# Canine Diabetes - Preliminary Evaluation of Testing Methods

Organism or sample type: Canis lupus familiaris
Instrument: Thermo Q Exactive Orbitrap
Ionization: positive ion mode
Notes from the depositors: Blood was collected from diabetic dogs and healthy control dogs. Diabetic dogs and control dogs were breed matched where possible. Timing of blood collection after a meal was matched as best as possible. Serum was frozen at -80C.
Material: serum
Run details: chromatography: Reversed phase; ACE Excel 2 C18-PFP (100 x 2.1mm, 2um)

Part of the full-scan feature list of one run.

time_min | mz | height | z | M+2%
8.95 | 331.208 | 3.0e5 | 1 | -
8.95 | 309.226 | 2.9e5 | 1 | -
8.95 | 365.120 | 2.2e5 | - | -
8.95 | 73.532 | 1.3e5 | - | -
8.97 | 153.054 | 4.7e5 | 1 | -
8.97 | 129.127 | 1.9e5 | - | -
8.97 | 285.130 | 1.5e5 | - | -
8.98 | 260.185 | 3.5e5 | - | -
8.99 | 83.517 | 2.3e5 | - | -
8.99 | 152.947 | 1.0e5 | - | -
9.00 | 221.609 | 4.2e5 | 2 | -
9.00 | 363.237 | 2.2e5 | - | -
9.00 | 201.096 | 1.0e5 | - | -
9.02 | 224.185 | 2.6e5 | - | -
9.02 | 229.141 | 2.3e5 | - | -
9.02 | 90.507 | 2.2e5 | - | -
9.03 | 207.159 | 5.1e5 | - | -
9.03 | 200.070 | 3.3e5 | - | -
9.03 | 79.018 | 3.1e5 | - | -
9.04 | 329.156 | 3.1e5 | - | -
9.04 | 327.215 | 8.0e4 | - | -
9.05 | 130.065 | 6.6e5 | 1 | -
9.05 | 154.990 | 4.8e5 | - | -
9.05 | 345.226 | 2.8e5 | - | -
9.05 | 380.263 | 2.0e5 | 1 | -
9.05 | 106.065 | 1.4e5 | - | -
9.05 | 255.943 | 1.1e5 | - | -
9.07 | 102.532 | 7.3e5 | - | -
9.07 | 82.537 | 4.3e5 | - | -
9.07 | 73.532 | 1.4e5 | - | -
9.07 | 177.127 | 1.0e5 | - | -
9.08 | 202.122 | 7.3e5 | 1 | -
9.08 | 279.157 | 1.0e5 | - | -
9.10 | 83.517 | 2.2e5 | - | -
9.10 | 363.237 | 1.8e5 | - | -
9.10 | 77.999 | 1.5e5 | - | -
9.10 | 296.970 | 8.2e4 | - | -
9.11 | 103.532 | 1.0e5 | - | -
9.12 | 111.537 | 5.0e5 | - | -
9.12 | 187.086 | 8.8e4 | - | -
9.12 | 277.104 | 8.5e4 | - | -
9.13 | 82.019 | 1.2e5 | - | -
9.13 | 88.509 | 1.0e5 | - | -
9.14 | 329.156 | 2.0e5 | - | -
9.14 | 104.532 | 1.4e5 | - | -
9.16 | 233.091 | 2.5e5 | - | -
9.16 | 182.081 | 8.9e4 | - | -
9.17 | 177.127 | 2.1e5 | 1 | -
9.17 | 77.998 | 1.3e5 | - | -
9.17 | 183.138 | 1.1e5 | 1 | -
9.17 | 223.130 | 1.0e5 | - | -
9.17 | 291.119 | 7.4e4 | - | -
9.18 | 83.517 | 2.1e5 | - | -
9.18 | 199.130 | 1.4e5 | - | -
9.18 | 269.136 | 1.3e5 | 1 | -
9.18 | 177.148 | 1.1e5 | - | -
9.18 | 458.331 | 8.5e4 | - | -
9.20 | 184.057 | 3.6e5 | - | -
9.20 | 79.018 | 2.8e5 | - | -
9.20 | 153.054 | 2.6e5 | - | -
9.20 | 135.044 | 1.7e5 | - | -
9.20 | 269.089 | 1.4e5 | - | -
9.20 | 441.245 | 1.1e5 | - | -
9.21 | 202.143 | 2.5e5 | - | -
9.21 | 186.149 | 1.3e5 | - | -
9.21 | 90.549 | 8.7e4 | - | -
9.21 | 219.138 | 8.3e4 | - | -
9.22 | 171.101 | 6.2e5 | - | -
9.22 | 175.573 | 3.6e5 | - | -
9.22 | 189.112 | 3.5e5 | - | -
9.22 | 73.532 | 1.4e5 | - | -
9.22 | 268.085 | 1.4e5 | - | -
9.22 | 125.096 | 1.3e5 | - | -
9.22 | 134.546 | 1.0e5 | - | -
9.22 | 143.551 | 9.1e4 | - | -
9.23 | 188.061 | 4.7e5 | - | -
9.23 | 90.507 | 2.5e5 | - | -
9.23 | 152.036 | 2.0e5 | - | -
9.23 | 143.031 | 1.4e5 | - | -
9.25 | 208.130 | 1.5e5 | - | -
9.26 | 82.022 | 5.9e5 | - | -
9.26 | 193.973 | 1.8e5 | - | -
9.26 | 102.141 | 8.4e4 | - | -
9.26 | 234.115 | 7.9e4 | - | -
9.26 | 502.357 | 7.4e4 | - | -
9.29 | 148.075 | 4.1e5 | - | -
9.29 | 279.120 | 2.8e5 | 1 | -
9.29 | 83.517 | 2.2e5 | - | -
9.29 | 274.164 | 1.3e5 | - | -
9.29 | 147.062 | 1.3e5 | - | -
9.31 | 102.005 | 2.5e5 | - | -
9.31 | 90.507 | 2.0e5 | - | -
9.31 | 205.060 | 1.1e5 | - | -
9.31 | 91.504 | 1.1e5 | - | -
9.31 | 193.131 | 1.0e5 | - | -
9.31 | 256.169 | 7.6e4 | - | -
9.33 | 251.125 | 1.7e5 | 1 | -
9.34 | 82.537 | 4.0e5 | - | -
9.34 | 236.185 | 2.1e5 | - | -
9.34 | 91.524 | 1.5e5 | - | -
9.35 | 208.154 | 8.5e5 | 1 | -
9.35 | 220.100 | 5.2e5 | - | -
9.35 | 131.107 | 5.2e5 | 1 | -
9.35 | 170.046 | 3.1e5 | - | -
9.35 | 156.067 | 2.5e5 | 2 | -
9.35 | 73.065 | 2.2e5 | - | -
9.35 | 149.533 | 2.2e5 | - | -
9.35 | 159.065 | 2.1e5 | - | -
9.35 | 222.169 | 9.1e4 | - | -
9.36 | 220.136 | 2.6e5 | - | -
9.36 | 90.507 | 2.2e5 | - | -
9.38 | 73.532 | 1.2e5 | - | -
9.38 | 201.112 | 8.4e4 | - | -
9.39 | 251.161 | 2.4e5 | - | -
9.40 | 211.169 | 7.9e4 | - | -
9.42 | 516.298 | 3.1e5 | 1 | -
9.42 | 321.021 | 2.0e5 | 1 | -
9.42 | 362.047 | 9.3e4 | - | -
9.44 | 267.120 | 2.4e5 | - | -
9.44 | 262.164 | 9.4e4 | - | -
9.46 | 82.537 | 3.7e5 | - | -
9.46 | 216.159 | 2.9e5 | - | -
9.46 | 198.148 | 2.0e5 | - | -
9.46 | 389.250 | 1.3e5 | 1 | -
9.46 | 367.268 | 1.2e5 | - | -
9.47 | 345.226 | 3.6e5 | 1 | -
9.47 | 212.604 | 1.9e5 | - | -
9.47 | 384.294 | 1.9e5 | 1 | -
9.47 | 367.208 | 9.5e4 | - | -
9.47 | 214.122 | 8.6e4 | - | -
9.47 | 136.075 | 8.5e4 | - | -
9.48 | 239.125 | 3.0e5 | 1 | -
9.48 | 90.549 | 8.5e4 | - | -
9.51 | 82.537 | 3.7e5 | - | -
9.51 | 327.216 | 2.6e5 | 1 | -
9.51 | 291.195 | 7.4e4 | - | -
9.53 | 82.022 | 5.8e5 | - | -
9.53 | 102.007 | 3.0e5 | - | -
9.53 | 83.517 | 2.3e5 | - | -
9.53 | 130.159 | 9.2e4 | - | -
9.53 | 249.109 | 8.3e4 | - | -
9.54 | 218.211 | 3.2e5 | - | -
9.54 | 88.509 | 9.4e4 | - | -
9.56 | 90.507 | 2.7e5 | - | -
9.56 | 220.169 | 1.5e5 | - | -
9.56 | 91.504 | 1.3e5 | - | -
9.57 | 73.532 | 1.4e5 | - | -
9.57 | 201.112 | 1.3e5 | - | -
9.58 | 82.022 | 5.5e5 | - | -
9.58 | 99.014 | 2.5e5 | - | -
9.58 | 161.059 | 1.7e5 | - | -
9.58 | 183.101 | 1.2e5 | - | -
9.58 | 227.127 | 7.4e4 | - | -
9.59 | 214.086 | 5.6e5 | 1 | -
9.59 | 168.016 | 3.2e5 | - | -
9.59 | 102.061 | 3.0e5 | - | -
9.59 | 90.507 | 2.9e5 | - | -
9.59 | 77.999 | 1.5e5 | - | -
9.59 | 90.548 | 8.2e4 | - | -
9.61 | 179.106 | 7.4e4 | - | -
9.62 | 73.532 | 1.5e5 | - | -
9.62 | 88.509 | 8.7e4 | - | -
9.63 | 82.022 | 5.7e5 | - | -
9.63 | 345.226 | 1.9e5 | - | -
9.63 | 214.122 | 1.0e5 | - | -
9.63 | 176.107 | 8.8e4 | - | -
9.63 | 102.141 | 7.4e4 | - | -
9.65 | 161.096 | 1.2e5 | - | -
9.65 | 279.157 | 8.7e4 | - | -
9.65 | 167.575 | 8.1e4 | - | -
9.66 | 103.031 | 4.2e5 | - | -
9.66 | 101.925 | 7.3e4 | - | -
9.67 | 246.133 | 9.8e4 | - | -
9.68 | 82.537 | 3.7e5 | - | -
9.68 | 295.151 | 2.8e5 | - | -
9.68 | 103.037 | 2.1e5 | - | -
9.68 | 181.122 | 7.6e4 | - | -
9.68 | 292.200 | 7.6e4 | - | -
9.70 | 233.174 | 2.9e5 | 1 | -
9.70 | 255.156 | 2.3e5 | 1 | -
9.70 | 79.018 | 2.3e5 | - | -
9.71 | 138.081 | 1.5e5 | - | -
9.71 | 275.153 | 1.0e5 | - | -
9.71 | 325.161 | 9.1e4 | - | -
9.72 | 146.060 | 3.4e5 | - | -
9.72 | 147.062 | 3.0e5 | - | -
9.72 | 160.075 | 2.0e5 | - | -
9.72 | 73.532 | 1.5e5 | - | -
9.72 | 253.141 | 8.5e4 | - | -
9.75 | 95.044 | 2.5e5 | - | -
9.75 | 369.188 | 7.8e4 | - | -
9.76 | 135.080 | 2.4e5 | - | -
9.76 | 149.059 | 2.2e5 | - | -
9.76 | 211.096 | 2.0e5 | - | -
9.76 | 141.127 | 1.6e5 | - | -
9.77 | 91.504 | 1.2e5 | - | -
9.78 | 90.507 | 3.2e5 | - | -
9.80 | 333.214 | 8.3e4 | - | -
9.81 | 295.151 | 1.8e5 | - | -
9.81 | 215.127 | 7.9e4 | - | -
9.83 | 88.509 | 1.1e5 | - | -
9.84 | 173.117 | 1.1e5 | - | -
9.84 | 102.141 | 8.7e4 | - | -
9.85 | 162.067 | 3.1e5 | - | -
9.85 | 203.127 | 1.4e5 | - | -
9.85 | 101.926 | 8.6e4 | - | -
9.86 | 176.070 | 9.6e5 | - | -
9.86 | 82.537 | 3.3e5 | - | -
9.86 | 90.009 | 9.1e4 | - | -
9.86 | 126.005 | 8.0e4 | - | -
9.88 | 171.138 | 1.3e5 | - | -
9.88 | 367.208 | 1.1e5 | - | -
9.88 | 153.127 | 9.0e4 | - | -
9.89 | 185.023 | 3.8e5 | - | -
9.89 | 216.159 | 1.3e5 | - | -
9.90 | 185.080 | 9.2e5 | 1 | -
9.90 | 442.337 | 2.1e5 | 1 | -
9.90 | 447.292 | 7.7e4 | - | -
9.91 | 90.550 | 7.4e4 | - | -
9.93 | 223.169 | 3.6e5 | 1 | -
9.93 | 82.537 | 3.2e5 | - | -
9.93 | 327.216 | 2.4e5 | - | -
9.93 | 124.543 | 1.9e5 | - | -
9.93 | 227.127 | 1.1e5 | - | -
9.93 | 146.499 | 8.7e4 | - | -
9.94 | 82.022 | 6.2e5 | - | -
9.94 | 90.507 | 3.3e5 | - | -
9.94 | 95.044 | 2.8e5 | - | -
9.94 | 99.014 | 2.4e5 | - | -
9.94 | 205.158 | 1.2e5 | - | -
9.94 | 263.161 | 1.1e5 | - | -
9.94 | 152.016 | 1.0e5 | - | -
9.95 | 222.146 | 3.4e5 | 1 | -
9.95 | 73.532 | 1.5e5 | - | -
9.95 | 88.509 | 9.5e4 | - | -
9.95 | 112.028 | 8.0e4 | - | -
9.97 | 295.151 | 1.3e5 | - | -
9.98 | 216.159 | 2.3e5 | - | -
10.00 | 516.298 | 6.6e5 | 1 | -
10.00 | 533.325 | 6.6e5 | 1 | 8
10.00 | 498.288 | 5.4e5 | 1 | -
10.00 | 480.277 | 2.6e5 | 1 | -
10.00 | 79.018 | 2.3e5 | - | -
10.00 | 554.245 | 1.7e5 | 1 | -
10.00 | 538.280 | 1.7e5 | 1 | -
10.00 | 462.266 | 1.4e5 | - | -
10.00 | 158.190 | 1.3e5 | - | -
10.01 | 123.044 | 9.3e5 | - | -
10.01 | 172.057 | 7.4e5 | 2 | -
10.01 | 194.052 | 6.4e5 | 2 | -
10.01 | 119.049 | 4.3e5 | - | -
10.01 | 159.530 | 4.0e5 | - | -
10.01 | 230.175 | 3.9e5 | - | -
10.01 | 200.164 | 3.8e5 | 1 | -
10.01 | 147.044 | 3.6e5 | - | -
10.01 | 273.075 | 3.3e5 | - | -
10.01 | 304.115 | 3.1e5 | - | -
10.01 | 175.535 | 3.0e5 | - | -
10.01 | 224.128 | 2.7e5 | - | -
10.01 | 201.570 | 2.4e5 | - | -
10.01 | 346.070 | 2.3e5 | - | -
10.01 | 305.043 | 2.1e5 | - | -
10.01 | 402.133 | 2.1e5 | - | -
10.01 | 366.085 | 2.0e5 | - | -
10.01 | 107.049 | 1.9e5 | - | -
10.01 | 152.560 | 1.7e5 | - | -
10.01 | 377.079 | 1.7e5 | - | -
10.01 | 164.068 | 1.6e5 | - | -
10.01 | 182.544 | 1.6e5 | - | -
10.01 | 601.206 | 1.5e5 | - | -
10.01 | 361.106 | 1.5e5 | - | -
10.01 | 326.097 | 1.4e5 | - | -
10.01 | 160.549 | 1.4e5 | - | -
10.01 | 131.031 | 1.4e5 | - | -
10.01 | 160.530 | 1.3e5 | - | -
10.01 | 140.036 | 1.2e5 | - | -
10.01 | 132.512 | 1.1e5 | - | -
10.01 | 277.027 | 1.1e5 | - | -
10.01 | 84.058 | 1.0e5 | - | -
10.01 | 98.096 | 9.0e4 | - | -
10.01 | 181.044 | 8.4e4 | - | -
10.01 | 118.065 | 8.0e4 | - | -
10.01 | 102.066 | 7.9e4 | - | -
10.01 | 143.555 | 7.8e4 | - | -
10.02 | 377.185 | 1.8e5 | - | -
10.02 | 197.153 | 9.2e4 | - | -
10.03 | 265.081 | 3.3e5 | - | -
10.03 | 216.195 | 1.9e5 | - | -
10.03 | 169.122 | 1.7e5 | - | -
10.03 | 221.092 | 1.4e5 | - | -
10.04 | 91.504 | 1.5e5 | - | -
10.04 | 82.019 | 1.2e5 | - | -
10.04 | 118.046 | 9.0e4 | - | -
10.06 | 82.537 | 3.4e5 | - | -
10.06 | 223.169 | 2.8e5 | 1 | -
10.06 | 263.161 | 2.5e5 | - | -
10.06 | 83.517 | 1.8e5 | - | -
10.06 | 349.257 | 1.6e5 | - | -
10.06 | 162.076 | 1.2e5 | - | -
10.06 | 191.104 | 1.1e5 | - | -
10.07 | 237.109 | 2.1e5 | - | -
10.07 | 151.111 | 1.4e5 | - | -
10.07 | 232.154 | 8.6e4 | - | -
10.08 | 109.022 | 7.6e5 | - | -
10.09 | 109.042 | 2.4e5 | - | -
10.09 | 83.517 | 2.0e5 | - | -
10.11 | 295.151 | 9.1e4 | - | -
10.12 | 94.546 | 2.1e5 | - | -
10.12 | 225.111 | 9.9e4 | - | -
10.12 | 255.943 | 8.6e4 | - | -
10.13 | 95.044 | 2.8e5 | - | -
10.13 | 91.504 | 1.6e5 | - | -
10.13 | 77.999 | 1.2e5 | - | -
10.14 | 89.008 | 1.4e5 | - | -
10.14 | 183.138 | 9.3e4 | - | -
10.14 | 152.947 | 8.6e4 | - | -
10.16 | 143.106 | 1.5e5 | - | -
10.16 | 323.146 | 1.4e5 | - | -
10.17 | 213.146 | 5.5e5 | - | -
10.17 | 191.164 | 4.1e5 | - | -
10.17 | 209.117 | 4.0e5 | - | -
10.17 | 82.537 | 3.3e5 | - | -
10.17 | 311.146 | 2.0e5 | - | -
10.19 | 82.022 | 5.3e5 | - | -
10.19 | 208.039 | 4.7e5 | - | -
10.19 | 347.230 | 2.3e5 | - | -
10.22 | 79.018 | 2.2e5 | - | -
10.23 | 83.517 | 2.1e5 | - | -
10.23 | 349.258 | 1.4e5 | - | -
10.29 | 99.014 | 1.9e5 | - | -
10.29 | 221.092 | 1.8e5 | - | -
10.29 | 239.163 | 1.1e5 | - | -
10.31 | 79.018 | 1.8e5 | - | -
10.33 | 317.210 | 9.0e5 | 1 | -
10.33 | 388.269 | 7.7e5 | 1 | -
10.33 | 393.224 | 5.2e5 | - | -
10.33 | 225.611 | 3.7e5 | - | -
10.33 | 291.195 | 2.0e5 | - | -
10.33 | 500.379 | 2.0e5 | 1 | -
10.33 | 263.200 | 2.0e5 | - | -
10.33 | 311.146 | 2.0e5 | - | -
10.33 | 309.205 | 1.8e5 | - | -
10.33 | 224.592 | 1.3e5 | - | -
10.33 | 227.127 | 1.1e5 | - | -
10.33 | 171.138 | 1.1e5 | - | -
10.33 | 109.101 | 1.0e5 | - | -
10.33 | 219.137 | 9.7e4 | - | -
10.33 | 237.147 | 9.5e4 | - | -
10.33 | 246.125 | 9.4e4 | - | -
10.33 | 209.117 | 9.0e4 | - | -
10.33 | 205.098 | 9.0e4 | - | -
10.33 | 174.067 | 7.4e4 | - | -
10.35 | 73.532 | 1.4e5 | - | -
10.35 | 155.505 | 7.8e4 | - | -
10.36 | 91.504 | 1.9e5 | - | -
10.38 | 387.273 | 1.8e5 | - | -
10.38 | 427.266 | 1.6e5 | - | -
10.38 | 381.188 | 8.8e4 | - | -
10.39 | 82.022 | 5.3e5 | - | -
10.39 | 90.507 | 4.3e5 | - | -
10.39 | 291.216 | 2.2e5 | - | -
10.39 | 308.242 | 1.5e5 | 1 | -
10.40 | 82.537 | 2.8e5 | - | -
10.40 | 288.216 | 2.7e5 | - | -
10.40 | 313.198 | 1.9e5 | 1 | -
10.44 | 83.517 | 2.4e5 | - | -
10.44 | 250.143 | 1.7e5 | - | -
10.44 | 73.532 | 1.5e5 | - | -
10.44 | 169.075 | 1.2e5 | - | -
10.44 | 217.143 | 1.0e5 | - | -
10.44 | 199.132 | 9.7e4 | - | -
10.44 | 144.138 | 8.1e4 | - | -
10.45 | 123.080 | 2.5e5 | - | -
10.45 | 181.122 | 1.6e5 | - | -
10.45 | 369.188 | 1.2e5 | - | -
10.46 | 427.266 | 8.0e5 | 1 | -
10.46 | 405.284 | 5.8e5 | - | -
10.46 | 242.632 | 3.4e5 | 2 | -
10.46 | 387.273 | 2.5e5 | - | -
10.46 | 422.311 | 1.7e5 | - | -
10.46 | 222.119 | 1.0e5 | - | -
10.47 | 177.078 | 7.2e5 | - | -
10.47 | 99.014 | 1.8e5 | - | -
10.47 | 132.081 | 1.2e5 | - | -
10.49 | 255.122 | 1.1e5 | - | -
10.49 | 167.575 | 8.7e4 | - | -
10.50 | 155.106 | 2.4e5 | - | -
10.51 | 82.537 | 2.7e5 | - | -
10.51 | 89.008 | 1.5e5 | - | -
10.51 | 73.532 | 1.4e5 | - | -
10.53 | 289.154 | 1.4e5 | - | -
10.53 | 237.147 | 8.0e4 | - | -
10.54 | 266.172 | 5.2e5 | - | -
10.54 | 182.599 | 2.4e5 | 2 | -
10.54 | 369.188 | 1.0e5 | - | -
10.54 | 136.021 | 7.3e4 | - | -
10.56 | 190.086 | 3.3e5 | - | -
10.56 | 289.140 | 1.1e5 | - | -
10.56 | 77.999 | 1.1e5 | - | -
10.58 | 387.273 | 4.3e5 | 1 | -
